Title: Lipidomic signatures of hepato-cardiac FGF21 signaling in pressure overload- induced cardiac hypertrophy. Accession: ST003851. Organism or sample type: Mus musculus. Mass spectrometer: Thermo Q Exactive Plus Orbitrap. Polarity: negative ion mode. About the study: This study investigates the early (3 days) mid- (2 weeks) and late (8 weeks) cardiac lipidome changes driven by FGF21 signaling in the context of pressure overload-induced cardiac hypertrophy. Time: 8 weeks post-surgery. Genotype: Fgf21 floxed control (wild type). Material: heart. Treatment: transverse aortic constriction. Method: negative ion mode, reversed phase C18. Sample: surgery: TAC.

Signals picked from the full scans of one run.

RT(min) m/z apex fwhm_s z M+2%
9.24 584.5265 1.6e5 8 1 -
9.24 247.8238 9.5e4 16 - -
9.24 192.9884 8.2e4 58 - -
9.25 820.5864 2.0e5 9 - -
9.25 941.4849 1.6e5 10 1 -
9.25 341.0040 9.3e4 21 - -
9.25 940.4870 8.0e4 8 - -
9.25 315.0076 6.6e4 57 - -
9.25 162.8872 6.1e4 19 - -
9.26 258.9008 2.1e5 17 - -
9.28 334.8556 2.7e5 21 - -
9.28 248.8257 2.5e5 20 - -
9.28 330.8575 2.0e5 18 - -
9.28 243.9057 1.5e5 11 - -
9.28 818.5720 1.3e5 8 1 -
9.28 304.8660 8.2e4 18 - -
9.28 202.8564 7.3e4 27 - -
9.28 302.8653 6.4e4 18 - -
9.28 365.0246 6.2e4 30 - -
9.29 336.8563 3.8e5 21 1 -
9.29 242.8233 2.9e5 17 - -
9.29 245.8242 2.8e5 20 - -
9.29 333.8566 2.6e5 20 - -
9.29 217.8776 1.2e5 9 - -
9.29 821.5904 1.2e5 9 - -
9.29 200.8504 8.5e4 13 - -
9.29 841.6167 8.1e4 10 - -
9.29 367.0040 5.9e4 7 - -
9.29 807.5655 5.7e4 7 - -
9.31 212.9101 1.0e5 17 - -
9.31 283.0012 8.9e4 60 - -
9.31 339.0085 7.8e4 38 - -
9.31 171.8842 7.8e4 9 - -
9.32 198.9034 2.1e5 9 - -
9.32 183.9162 1.2e5 10 - -
9.32 227.9066 1.1e5 10 - -
9.33 864.6136 3.9e5 12 1 20
9.33 199.8502 3.9e5 13 - -
9.33 335.8567 1.5e5 18 - -
9.33 338.8580 1.4e5 20 - -
9.33 869.6119 1.4e5 10 - -
9.33 216.8531 1.1e5 14 - -
9.33 234.9291 7.6e4 21 - -
9.33 197.8557 6.3e4 7 - -
9.33 401.0428 6.0e4 15 - -
9.35 770.5718 1.0e5 13 - -
9.35 233.9303 7.1e4 28 - -
9.35 215.8453 6.9e4 11 - -
9.35 359.8461 6.6e4 10 - -
9.36 218.1292 6.4e4 47 - -
9.36 429.0369 6.1e4 17 - -
9.38 906.6246 3.5e5 9 1 16
9.38 868.6085 2.3e5 9 - -
9.38 834.6028 1.2e5 9 1 -
9.38 850.5611 7.2e4 52 - -
9.38 231.0047 6.3e4 23 - -
9.39 712.5294 2.6e5 11 1 -
9.39 243.9529 9.7e4 4 - -
9.39 342.8556 9.4e4 12 - -
9.39 228.9053 6.8e4 15 - -
9.39 353.0246 6.6e4 24 - -
9.39 335.0141 6.3e4 18 - -
9.41 158.8918 2.8e5 30 - -
9.41 844.5954 1.1e5 49 - -
9.41 202.9929 6.9e4 37 - -
9.41 176.8577 6.8e4 15 - -
9.41 321.0179 5.7e4 51 - -
9.41 445.0121 5.7e4 6 - -
9.42 230.9882 6.8e4 11 - -
9.42 159.0551 6.1e4 60 - -
9.44 501.0363 6.2e4 56 - -
9.47 810.5277 1.3e5 12 1 -
9.47 840.6212 8.0e4 44 - -
9.48 891.4689 3.8e5 15 1 -
9.48 1486.0852 3.0e5 9 1 37
9.48 840.4707 8.2e4 9 - -
9.49 815.6293 3.3e5 14 1 20
9.49 918.4208 2.8e5 10 1 -
9.49 917.4211 2.6e5 10 - -
9.49 915.4242 1.2e5 7 1 -
9.49 839.6000 1.2e5 14 - -
9.49 208.8482 9.1e4 14 - -
9.49 226.9942 7.5e4 29 - -
9.49 267.0096 6.6e4 8 - -
9.49 463.0229 6.3e4 10 - -
9.51 182.8555 1.7e5 18 - -
9.51 593.0254 6.0e4 22 - -
9.53 179.8590 2.7e5 17 - -
9.53 311.1637 1.2e5 51 - -
9.53 235.1084 6.6e4 89 - -
9.53 605.0436 6.6e4 27 - -
9.54 838.5966 1.9e5 13 - -
9.54 914.4215 1.9e5 10 - -
9.54 214.8507 1.4e5 18 - -
9.54 820.6005 1.4e5 16 - -
9.54 858.4599 1.4e5 8 - -
9.54 747.6167 9.8e4 12 - -
9.54 615.0463 7.0e4 56 - -
9.54 591.0281 6.2e4 24 - -
9.54 211.8462 5.9e4 16 - -
9.56 177.8588 3.7e5 18 - -
9.56 872.4759 2.9e5 8 1 -
9.56 765.5857 2.4e5 20 1 -
9.56 326.1881 2.2e5 104 - -
9.56 206.8499 1.9e5 16 - -
9.56 325.1807 1.5e5 66 - -
9.56 179.8559 1.2e5 16 - -
9.56 1029.8734 1.0e5 11 - -
9.56 565.0488 7.8e4 31 - -
9.56 845.4709 7.2e4 9 - -
9.56 293.1793 6.1e4 11 - -
9.58 265.1478 2.1e5 9 - -
9.58 381.0195 7.7e4 8 - -
9.58 184.8576 7.7e4 19 - -
9.58 413.0259 7.3e4 24 - -
9.58 657.0566 7.1e4 112 - -
9.58 485.0247 6.0e4 34 - -
9.58 601.0306 5.7e4 33 - -
9.59 582.5301 1.9e5 18 - -
9.59 850.4692 1.3e5 7 1 -
9.59 171.0188 8.0e4 5 - -
9.59 653.0446 6.1e4 14 - -
9.59 474.2862 5.8e4 30 - -
9.59 573.0371 5.8e4 12 - -
9.59 623.0540 5.8e4 25 - -
9.60 176.8581 1.8e5 13 - -
9.60 1142.8471 1.4e5 44 1 -
9.60 577.0316 9.9e4 24 - -
9.60 551.5243 7.4e4 6 - -
9.60 431.0159 6.8e4 24 - -
9.60 607.0224 5.7e4 28 - -
9.61 1027.8665 3.5e5 14 1 -
9.61 922.4758 2.8e5 11 - -
9.61 210.8478 2.2e5 13 - -
9.61 842.5326 1.8e5 11 1 -
9.61 180.8548 1.3e5 17 - -
9.61 279.1636 1.2e5 22 - -
9.61 1326.0710 1.0e5 6 1 -
9.61 701.5839 7.5e4 14 - -
9.61 513.0193 7.1e4 18 - -
9.61 609.0383 6.3e4 36 - -
9.62 729.6160 3.3e5 17 1 -
9.62 212.8486 2.9e5 18 - -
9.62 780.5547 2.4e5 11 1 -
9.62 182.8605 2.0e5 19 - -
9.62 209.8490 2.0e5 18 - -
9.62 211.8492 1.4e5 17 - -
9.62 212.8449 9.1e4 5 - -
9.62 181.8560 8.4e4 15 - -
9.62 724.4011 7.9e4 6 - -
9.62 445.0318 7.2e4 16 - -
9.62 541.0504 6.5e4 15 - -
9.62 326.1836 6.2e4 7 - -
9.62 573.0563 6.0e4 8 - -
9.64 174.8597 3.4e5 17 - -
9.64 924.4763 3.3e5 12 1 -
9.64 725.6420 3.0e5 17 1 -
9.64 176.8583 2.2e5 4 - -
9.64 586.4976 1.4e5 7 - -
9.64 770.5625 1.2e5 13 - -
9.64 650.4465 1.1e5 8 1 -
9.64 900.4863 8.5e4 5 1 -
9.64 1007.8978 7.5e4 15 1 -
9.64 625.0499 6.6e4 27 - -
9.64 477.0183 6.4e4 8 - -
9.64 559.0409 6.1e4 19 - -
9.64 230.9863 6.0e4 33 - -
9.64 471.0087 6.0e4 17 - -
9.64 537.0179 5.9e4 34 - -
9.64 663.0479 5.8e4 15 - -
9.64 475.0218 5.7e4 11 - -
9.65 581.5267 3.4e5 22 - -
9.65 473.2827 2.4e5 24 - -
9.65 550.5212 1.7e5 7 - -
9.65 214.8456 1.2e5 17 - -
9.65 725.4018 1.2e5 9 - -
9.65 726.4019 1.0e5 8 - -
9.65 709.6472 8.0e4 19 - -
9.65 865.6163 7.6e4 12 - -
9.65 547.0214 7.3e4 75 - -
9.65 511.0398 6.1e4 98 - -
9.65 565.0488 6.0e4 133 - -
9.66 159.9744 2.7e5 163 - -
9.66 728.4017 1.5e5 8 - -
9.66 156.9798 1.2e5 40 - -
9.66 160.9726 9.4e4 11 - -
9.66 727.4032 8.7e4 6 - -
9.66 722.4021 8.7e4 8 - -
9.66 832.5992 7.1e4 28 - -
9.66 1131.7298 6.8e4 6 - -
9.66 1086.7242 6.4e4 4 - -
9.66 583.0398 6.1e4 136 - -
9.66 730.4036 6.0e4 7 - -
9.68 904.4812 1.6e5 10 1 -
9.68 584.5263 7.5e4 8 - -
9.68 293.1793 6.8e4 11 - -
9.70 591.0473 6.3e4 22 - -
9.70 303.0073 6.0e4 18 - -
9.71 952.4863 6.3e4 8 - -
9.73 953.4848 1.6e5 8 1 -
9.73 212.9971 6.4e4 6 - -
9.73 1245.7055 6.2e4 6 - -
9.74 1141.8441 1.5e5 44 - -
9.75 327.1806 6.7e4 98 - -
9.79 746.5140 6.7e4 11 - -
9.79 224.9950 5.9e4 132 - -
9.80 878.5929 2.1e5 29 - -
9.80 230.9881 6.3e4 37 - -
9.80 257.0050 5.8e4 68 - -
9.85 1235.8009 1.1e5 9 1 -
9.86 216.8531 1.6e5 40 - -
9.86 178.8576 1.5e5 5 - -
9.86 240.9112 8.2e4 41 - -
9.88 804.5769 1.5e5 19 - -
9.91 182.9183 6.8e4 31 - -
9.92 894.6246 2.8e5 14 1 19
9.92 200.8504 1.4e5 40 - -
9.92 274.8960 6.6e4 43 - -
9.92 209.0034 6.4e4 51 - -
9.93 674.5137 3.3e5 11 1 11
9.93 247.8922 9.1e4 17 - -
9.96 219.8748 9.6e4 20 - -
9.96 376.8361 8.4e4 20 - -
9.96 173.8813 6.2e4 19 - -
9.98 183.9162 1.9e5 28 - -
9.98 163.8865 1.8e5 214 - -
9.98 341.8848 8.2e4 20 - -
9.98 805.5805 7.0e4 35 - -
10.00 187.8878 4.0e5 77 - -
10.00 333.8566 3.6e5 42 - -
10.00 202.8564 1.1e5 42 - -
10.00 762.5454 7.4e4 12 1 -
10.02 906.6245 3.0e5 12 1 20
10.02 217.8776 2.6e5 20 - -
10.02 752.5615 2.4e5 9 1 14
10.02 332.8560 2.0e5 39 - -
10.02 190.8583 7.9e4 18 - -
10.04 245.8242 3.8e5 44 - -
10.04 248.8257 3.4e5 45 - -
10.04 334.8556 3.4e5 43 - -
10.04 243.9057 1.8e5 40 - -
10.04 227.9066 1.5e5 22 - -
10.04 804.6324 1.3e5 13 - -
10.04 841.6166 1.1e5 13 - -
10.04 161.9124 9.8e4 84 - -
10.04 349.8172 7.9e4 25 - -
10.04 197.8557 6.9e4 42 - -
10.04 176.8582 6.7e4 12 - -
10.04 203.8774 6.6e4 35 - -
10.05 814.5979 2.8e5 15 1 -
10.05 171.8842 1.6e5 23 - -
10.05 218.8773 1.3e5 109 - -
10.05 259.9010 7.5e4 34 - -
10.05 238.9320 7.1e4 47 - -
10.05 194.9877 6.9e4 50 - -
10.05 293.1796 6.8e4 24 - -
10.05 315.0077 5.9e4 34 - -
10.06 258.9008 2.7e5 46 - -
10.06 279.0064 5.8e4 49 - -
10.10 178.8577 1.4e5 12 - -
10.11 335.8567 2.2e5 42 - -
10.11 198.8635 2.1e5 44 - -
10.11 247.8237 1.1e5 43 - -
10.11 201.8790 9.5e4 53 - -
10.11 353.0246 6.0e4 45 - -
10.11 423.0081 5.8e4 54 - -
10.11 381.0198 5.7e4 5 - -
10.12 840.6124 1.6e5 14 - -
10.12 211.8493 7.5e4 27 - -
10.12 183.8551 6.3e4 39 - -
10.13 795.5649 2.4e5 10 1 -
10.13 245.8159 6.9e4 42 - -
10.13 206.8783 6.3e4 50 - -
10.14 178.8576 1.6e5 5 - -
10.14 940.4871 9.6e4 10 - -
10.14 212.9973 7.4e4 50 - -
10.15 243.9529 8.0e4 43 - -
10.16 941.4853 2.1e5 11 1 27
10.16 892.4815 1.4e5 10 1 -
10.16 860.5442 7.2e4 9 1 -
10.18 330.8576 2.9e5 45 - -
10.18 205.8770 1.2e5 47 - -
10.18 176.8582 8.9e4 6 - -
10.18 301.8663 7.5e4 40 - -
10.19 417.0176 6.0e4 19 - -
10.21 847.6172 7.7e4 11 - -
10.21 917.4858 6.2e4 10 - -
10.22 866.6288 6.0e4 18 - -
10.24 212.9101 1.3e5 43 - -
10.24 304.8660 1.1e5 44 - -
10.24 176.8583 8.0e4 13 - -
10.26 818.5716 1.9e5 11 1 -
10.26 730.5401 1.9e5 18 1 -
10.26 302.8653 7.6e4 44 - -
10.26 337.0297 7.3e4 99 - -
10.26 245.0041 6.5e4 48 - -
10.27 746.5507 1.5e5 12 1 -
10.30 201.8581 3.8e5 42 - -
10.32 178.8577 1.6e5 14 - -
10.32 215.8453 7.1e4 43 - -
10.32 241.8251 6.6e4 45 - -
10.33 298.8673 6.9e4 43 - -
10.36 899.4746 2.7e5 10 1 17
10.36 818.5327 1.1e5 9 1 -
10.36 483.0088 5.8e4 74 - -
10.37 850.4707 2.1e5 11 1 32
10.37 1141.8443 9.7e4 23 - -
10.37 293.1795 5.7e4 20 - -
10.38 898.4761 1.2e5 10 - -
10.39 601.0309 5.9e4 37 - -
10.41 729.6161 1.9e5 28 - -
10.41 633.0372 5.9e4 98 - -
10.41 230.9875 5.8e4 5 - -
10.42 839.6192 1.9e5 59 - -
10.42 473.2828 1.7e5 27 - -
10.44 235.1449 6.0e4 108 - -
10.45 775.5138 9.5e4 8 - -
10.45 821.6227 9.1e4 14 - -
10.46 876.4863 1.3e5 11 1 -
10.46 743.5974 1.2e5 11 1 -
10.46 793.6005 7.1e4 12 - -
10.47 756.5556 2.2e5 14 1 -
10.47 725.6424 1.6e5 17 1 -
10.48 843.5933 2.7e5 27 - -
10.48 925.4901 1.8e5 11 1 23
10.48 908.6305 1.7e5 12 - -
10.48 746.6152 1.4e5 15 1 -
10.48 952.5594 1.3e5 14 1 -
10.48 861.5942 1.3e5 60 - -
10.48 871.6165 7.9e4 14 - -
10.48 474.2863 6.7e4 23 - -
10.48 539.0347 6.1e4 23 - -
10.48 929.4856 5.9e4 8 - -
10.48 253.0102 5.8e4 24 - -
10.48 230.9871 5.8e4 9 - -
10.50 743.6112 1.3e5 12 1 -
10.51 820.6192 1.7e5 14 - -
10.51 917.6071 1.4e5 12 1 18
10.52 762.6009 2.5e5 24 1 -
10.53 951.5599 9.4e4 15 - -
10.54 840.6224 9.7e4 54 1 -
10.56 307.0023 5.9e4 140 - -
10.58 788.5610 3.0e5 13 1 -
10.58 816.6133 2.8e5 17 1 20
10.58 806.5724 2.1e5 7 1 -
10.58 702.5454 1.3e5 17 - -
10.58 802.5773 9.2e4 10 - -
10.59 326.1882 2.2e5 92 - -
10.64 338.8580 1.1e5 16 - -
10.64 247.8922 7.7e4 12 - -
10.64 240.9112 5.8e4 18 - -
10.65 955.5226 6.0e4 10 - -
10.68 217.8776 1.4e5 13 - -
10.68 227.9066 1.2e5 13 - -
10.68 171.8842 9.7e4 11 - -
10.69 198.9034 2.6e5 11 - -
10.69 183.9162 1.5e5 15 - -
10.69 182.9183 7.2e4 17 - -
10.70 809.6020 8.4e4 14 - -
10.70 376.8363 7.2e4 12 - -
10.70 247.8237 6.3e4 16 - -
10.71 226.9087 8.9e4 16 - -
10.71 359.8460 8.5e4 16 - -
10.71 804.5787 8.2e4 14 1 -
10.71 349.8171 6.7e4 13 - -
10.73 228.9050 5.7e4 32 - -
10.83 597.0186 5.9e4 9 - -
10.84 826.4706 1.2e5 9 - -
10.85 875.4733 2.1e5 11 - -
10.85 742.6324 8.7e4 27 - -
10.85 874.4761 7.6e4 13 - -
10.87 230.9878 6.3e4 5 - -
10.87 395.0153 5.8e4 20 - -
10.88 827.4735 7.4e4 8 - -
10.88 166.8900 5.8e4 27 - -
10.89 850.6012 1.3e5 22 - -
10.89 164.8879 1.3e5 185 - -
10.89 876.4764 9.9e4 11 - -
10.89 161.8882 9.0e4 78 - -
10.89 858.6692 8.6e4 11 - -
10.90 758.5619 1.2e5 10 - -
10.90 341.8577 7.6e4 48 - -
10.90 245.0039 7.1e4 7 - -
10.90 615.0462 6.2e4 88 - -
10.90 559.0216 5.9e4 14 - -
10.90 474.2863 5.9e4 18 - -
10.92 746.6156 1.2e5 17 - -
10.92 947.5882 9.8e4 18 - -
10.92 545.0427 6.1e4 24 - -
10.93 900.5954 1.1e5 23 - -
10.93 415.0215 7.5e4 22 - -
10.93 212.9972 7.4e4 6 - -
10.93 279.0063 6.3e4 57 - -
10.93 163.9123 6.2e4 25 - -
10.93 423.0082 5.8e4 45 - -
10.95 981.5378 2.2e5 22 1 27
10.95 772.5874 2.2e5 14 1 18
10.95 451.0392 6.4e4 150 - -
10.95 207.0043 6.2e4 126 - -
10.95 209.0035 6.0e4 78 - -
